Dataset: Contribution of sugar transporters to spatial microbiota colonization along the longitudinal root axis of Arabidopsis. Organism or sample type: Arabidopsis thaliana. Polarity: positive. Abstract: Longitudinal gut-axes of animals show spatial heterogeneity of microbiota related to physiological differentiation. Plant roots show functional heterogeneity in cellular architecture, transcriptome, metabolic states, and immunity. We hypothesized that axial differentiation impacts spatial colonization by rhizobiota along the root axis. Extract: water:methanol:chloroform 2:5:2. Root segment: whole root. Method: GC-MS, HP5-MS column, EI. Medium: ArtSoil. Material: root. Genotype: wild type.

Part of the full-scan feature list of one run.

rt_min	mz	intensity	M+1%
10.91	185.065	1.2e4	17
10.91	172.093	1.1e4	17
10.91	275.115	1.0e4	23
10.91	117.038	7.5e3	-
10.91	129.042	6.3e3	-
10.91	159.085	5.3e3	18
10.91	157.072	3.6e3	-
10.91	61.012	3.6e3	-
10.92	227.140	4.8e3	26
10.94	221.085	4.3e3	-
10.95	207.038	4.3e3	-
10.98	69.033	1.1e4	12
10.98	127.112	1.1e4	11
10.98	69.069	8.7e3	-
10.98	213.131	5.5e3	25
10.98	129.039	5.3e3	-
10.98	231.143	4.1e3	-
10.98	145.066	3.8e3	-
10.98	159.084	3.6e4	15
10.98	155.107	2.7e4	12
10.98	143.055	2.7e4	15
10.98	83.085	2.5e4	9
10.98	97.101	2.4e4	8
10.98	245.157	1.1e4	21
10.98	117.038	9.3e3	13
10.98	139.112	8.3e3	-
10.98	215.147	7.5e3	-
10.98	216.154	6.5e3	-
10.98	111.117	5.7e3	9
10.98	109.102	4.8e3	-
10.98	125.096	4.2e3	13
11.01	191.093	6.7e3	21
11.02	174.114	9.9e3	19
11.02	268.086	4.3e3	-
11.02	267.088	9.8e3	-
11.05	217.108	9.1e3	22
11.06	221.086	6.7e3	26
11.08	306.175	4.8e3	-
11.10	176.093	1.5e4	16
11.10	128.089	1.1e4	-
